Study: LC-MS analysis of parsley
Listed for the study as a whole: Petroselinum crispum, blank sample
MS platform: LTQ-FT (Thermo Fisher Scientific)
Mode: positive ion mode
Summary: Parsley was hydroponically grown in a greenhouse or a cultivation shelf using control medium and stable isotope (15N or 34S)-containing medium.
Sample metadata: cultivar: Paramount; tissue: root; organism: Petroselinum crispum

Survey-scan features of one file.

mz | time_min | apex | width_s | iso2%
656.1819 | 47.53 | 6.9e4 | 13 | -
641.3351 | 47.53 | 3.4e4 | 11 | -
661.2739 | 47.53 | 3.3e4 | 11 | -
746.1108 | 47.53 | 2.1e4 | 15 | -
359.1596 | 47.57 | 5.6e4 | 15 | -
1301.2110 | 47.57 | 3.7e4 | 41 | -
1301.2528 | 47.57 | 3.6e4 | 38 | -
717.3159 | 47.57 | 1.7e4 | 11 | -
745.1026 | 47.57 | 1.5e4 | 9 | -
1301.3931 | 47.57 | 1.4e4 | 43 | -
656.1990 | 47.61 | 9.5e4 | 13 | -
641.2755 | 47.61 | 5.7e4 | 11 | -
144.7434 | 47.65 | 9.6e4 | 19 | -
186.1503 | 47.65 | 9.5e4 | 23 | -
186.0683 | 47.65 | 9.2e4 | 23 | -
433.7667 | 47.65 | 9.1e4 | 23 | -
118.8376 | 47.65 | 8.9e4 | 11 | -
118.8041 | 47.65 | 8.4e4 | 7 | -
647.1708 | 47.65 | 7.5e4 | 7 | -
118.8710 | 47.65 | 6.6e4 | 13 | -
216.6123 | 47.65 | 6.6e4 | 15 | -
186.1300 | 47.65 | 6.3e4 | 26 | -
144.7556 | 47.65 | 6.2e4 | 13 | -
186.0480 | 47.65 | 5.9e4 | 26 | -
144.7061 | 47.65 | 5.9e4 | 21 | -
260.3098 | 47.65 | 5.8e4 | 28 | -
433.6562 | 47.65 | 5.8e4 | 28 | -
118.7708 | 47.65 | 3.8e4 | 13 | -
324.8338 | 47.65 | 3.7e4 | 9 | -
100.4974 | 47.65 | 3.7e4 | 15 | -
185.9046 | 47.65 | 3.1e4 | 11 | -
144.5948 | 47.65 | 3.0e4 | 11 | -
1289.4285 | 47.65 | 2.7e4 | 23 | -
1313.4640 | 47.65 | 2.6e4 | 23 | -
162.9826 | 47.65 | 2.6e4 | 23 | -
100.2467 | 47.65 | 2.5e4 | 9 | -
118.3700 | 47.65 | 2.4e4 | 26 | -
118.5028 | 47.65 | 2.4e4 | 19 | -
100.1516 | 47.65 | 2.2e4 | 26 | -
648.1374 | 47.65 | 1.7e4 | 13 | -
435.4428 | 47.65 | 1.5e4 | 26 | -
130.2763 | 47.68 | 4.0e4 | 15 | -
108.5013 | 47.68 | 3.5e4 | 19 | -
649.9779 | 47.68 | 2.6e4 | 21 | -
651.2659 | 47.68 | 2.5e4 | 26 | -
652.1928 | 47.68 | 2.4e4 | 35 | -
651.3079 | 47.68 | 1.6e4 | 28 | -
650.8983 | 47.68 | 1.4e4 | 21 | -
518.8357 | 47.68 | 1.4e4 | 30 | -
186.0281 | 47.68 | 1.3e4 | 21 | -
651.0894 | 47.72 | 6.3e4 | 26 | -
651.0991 | 47.72 | 5.9e4 | 16 | -
651.0842 | 47.72 | 4.9e4 | 23 | -
651.2198 | 47.72 | 4.7e4 | 26 | -
647.1643 | 47.72 | 4.2e4 | 19 | -
651.2252 | 47.72 | 3.9e4 | 28 | -
651.0690 | 47.72 | 3.9e4 | 26 | -
108.6127 | 47.72 | 3.6e4 | 19 | -
651.2352 | 47.72 | 3.5e4 | 28 | -
648.0265 | 47.72 | 3.4e4 | 26 | -
108.5008 | 47.72 | 3.4e4 | 19 | -
645.1988 | 47.72 | 2.9e4 | 21 | -
964.8183 | 47.72 | 2.7e4 | 30 | -
651.0381 | 47.72 | 2.7e4 | 26 | -
962.2383 | 47.72 | 2.6e4 | 28 | -
517.7160 | 47.72 | 2.5e4 | 34 | -
614.7371 | 47.72 | 2.4e4 | 32 | -
651.0228 | 47.72 | 2.3e4 | 28 | -
185.9661 | 47.72 | 2.2e4 | 26 | -
967.4118 | 47.72 | 2.2e4 | 34 | -
650.9922 | 47.72 | 2.1e4 | 26 | -
560.3201 | 47.72 | 2.0e4 | 30 | -
118.8046 | 47.72 | 1.9e4 | 14 | -
959.6726 | 47.72 | 1.8e4 | 34 | -
650.9821 | 47.72 | 1.8e4 | 26 | -
748.6395 | 47.72 | 1.8e4 | 30 | -
118.3949 | 47.72 | 1.8e4 | 26 | -
1124.1038 | 47.72 | 1.7e4 | 30 | -
675.7467 | 47.72 | 1.6e4 | 30 | -
297.4597 | 47.72 | 1.6e4 | 12 | -
100.4970 | 47.72 | 1.6e4 | 17 | -
650.9463 | 47.72 | 1.5e4 | 23 | -
145.3169 | 47.72 | 1.5e4 | 11 | -
130.1141 | 47.72 | 1.5e4 | 17 | -
658.2493 | 47.72 | 1.5e4 | 21 | -
187.3093 | 47.72 | 1.4e4 | 13 | -
100.4731 | 47.72 | 1.4e4 | 15 | -
650.9312 | 47.72 | 1.4e4 | 28 | -
108.5570 | 47.76 | 9.2e4 | 19 | -
325.3380 | 47.76 | 9.1e4 | 17 | -
108.5565 | 47.76 | 8.8e4 | 11 | -
162.7306 | 47.76 | 8.3e4 | 19 | -
650.1734 | 47.76 | 8.3e4 | 19 | -
130.1546 | 47.76 | 8.0e4 | 17 | -
162.8572 | 47.76 | 7.8e4 | 19 | -
217.1640 | 47.76 | 7.5e4 | 19 | -
162.7293 | 47.76 | 7.4e4 | 19 | -
650.1315 | 47.76 | 7.3e4 | 19 | -
130.2742 | 47.76 | 6.7e4 | 19 | -
641.2975 | 47.76 | 6.5e4 | 23 | -
217.2779 | 47.76 | 6.4e4 | 19 | -
661.3186 | 47.76 | 6.3e4 | 21 | -
130.2340 | 47.76 | 5.8e4 | 19 | -
650.1111 | 47.76 | 5.8e4 | 19 | -
650.1935 | 47.76 | 5.5e4 | 19 | -
652.1993 | 47.76 | 5.2e4 | 19 | -
162.9201 | 47.76 | 5.0e4 | 19 | -
130.3144 | 47.76 | 5.0e4 | 19 | -
162.9803 | 47.76 | 4.9e4 | 14 | -
217.6154 | 47.76 | 4.5e4 | 12 | -
216.9432 | 47.76 | 4.5e4 | 19 | -
217.1733 | 47.76 | 4.4e4 | 19 | -
162.9817 | 47.76 | 4.3e4 | 17 | -
130.2332 | 47.76 | 4.3e4 | 19 | -
216.9477 | 47.76 | 4.1e4 | 21 | -
654.3128 | 47.76 | 3.9e4 | 26 | -
130.2760 | 47.76 | 3.8e4 | 17 | -
162.7317 | 47.76 | 3.8e4 | 19 | -
130.2734 | 47.76 | 3.7e4 | 19 | -
217.2757 | 47.76 | 3.6e4 | 19 | -
260.7916 | 47.76 | 3.4e4 | 19 | -
216.9410 | 47.76 | 3.4e4 | 19 | -
130.0746 | 47.76 | 3.3e4 | 10 | -
519.1178 | 47.76 | 3.3e4 | 28 | -
657.2211 | 47.76 | 3.2e4 | 21 | -
613.8478 | 47.76 | 2.9e4 | 22 | -
216.5009 | 47.76 | 2.6e4 | 13 | -
581.5411 | 47.76 | 2.6e4 | 22 | -
552.4641 | 47.76 | 2.5e4 | 13 | -
562.9498 | 47.76 | 2.4e4 | 34 | -
118.8379 | 47.76 | 2.4e4 | 14 | -
519.2098 | 47.76 | 2.4e4 | 32 | -
690.5755 | 47.76 | 2.4e4 | 13 | -
118.7376 | 47.76 | 2.3e4 | 11 | -
118.8714 | 47.76 | 2.3e4 | 14 | -
516.9723 | 47.76 | 2.1e4 | 30 | -
359.8869 | 47.76 | 2.0e4 | 14 | -
645.1907 | 47.76 | 2.0e4 | 19 | -
296.8328 | 47.76 | 2.0e4 | 14 | -
652.2067 | 47.76 | 2.0e4 | 28 | -
1120.6035 | 47.76 | 1.9e4 | 28 | -
562.0705 | 47.76 | 1.9e4 | 30 | -
561.1940 | 47.76 | 1.9e4 | 30 | -
186.9784 | 47.76 | 1.8e4 | 13 | -
100.4496 | 47.76 | 1.8e4 | 14 | -
481.1328 | 47.76 | 1.8e4 | 30 | -
480.4060 | 47.76 | 1.8e4 | 18 | -
677.0178 | 47.76 | 1.8e4 | 34 | -
118.7712 | 47.76 | 1.7e4 | 14 | -
360.2472 | 47.76 | 1.7e4 | 14 | -
1302.2081 | 47.76 | 1.6e4 | 36 | -
673.2181 | 47.76 | 1.6e4 | 30 | -
360.8089 | 47.76 | 1.6e4 | 14 | -
652.2185 | 47.76 | 1.6e4 | 14 | -
652.2135 | 47.76 | 1.5e4 | 17 | -
100.5214 | 47.76 | 1.5e4 | 17 | -
155.4448 | 47.76 | 1.5e4 | 12 | -
563.8317 | 47.76 | 1.5e4 | 30 | -
655.1065 | 47.76 | 1.4e4 | 26 | -
518.4619 | 47.76 | 1.4e4 | 32 | -
118.8386 | 47.76 | 1.4e4 | 11 | -
145.2668 | 47.76 | 1.4e4 | 13 | -
171.1479 | 47.76 | 1.4e4 | 12 | -
847.0606 | 47.76 | 1.4e4 | 32 | -
656.2490 | 47.76 | 1.3e4 | 12 | -
1127.6264 | 47.76 | 1.3e4 | 30 | -
646.1569 | 47.79 | 6.0e4 | 21 | -
651.0936 | 47.79 | 5.9e4 | 21 | -
656.2272 | 47.79 | 5.8e4 | 21 | -
661.3615 | 47.79 | 5.5e4 | 17 | -
641.2575 | 47.79 | 5.4e4 | 17 | -
653.1908 | 47.79 | 3.5e4 | 21 | -
130.3547 | 47.79 | 2.8e4 | 21 | -
661.3822 | 47.79 | 2.7e4 | 14 | -
843.0916 | 47.79 | 2.6e4 | 30 | -
130.4356 | 47.79 | 2.4e4 | 17 | -
750.2001 | 47.79 | 2.3e4 | 30 | -
641.2347 | 47.79 | 2.3e4 | 15 | -
613.8584 | 47.79 | 2.2e4 | 23 | -
650.9712 | 47.79 | 2.0e4 | 30 | -
612.6440 | 47.79 | 1.9e4 | 30 | -
526.1678 | 47.79 | 1.9e4 | 19 | -
650.9765 | 47.79 | 1.9e4 | 21 | -
650.9973 | 47.79 | 1.9e4 | 23 | -
650.9871 | 47.79 | 1.9e4 | 23 | -
747.0851 | 47.79 | 1.8e4 | 30 | -
552.4750 | 47.79 | 1.8e4 | 19 | -
650.9410 | 47.79 | 1.6e4 | 23 | -
651.3137 | 47.79 | 1.5e4 | 30 | -
651.4074 | 47.79 | 1.5e4 | 26 | -
186.1097 | 47.79 | 1.5e4 | 21 | -
650.9521 | 47.79 | 1.5e4 | 28 | -
650.9263 | 47.79 | 1.4e4 | 23 | -
651.3668 | 47.79 | 1.3e4 | 28 | -
652.2254 | 47.79 | 1.3e4 | 22 | -
480.4160 | 47.79 | 1.3e4 | 23 | -
641.2406 | 47.83 | 2.9e4 | 21 | -
649.9658 | 47.83 | 2.1e4 | 21 | -
581.5514 | 47.83 | 2.0e4 | 21 | -
690.5870 | 47.83 | 1.8e4 | 19 | -
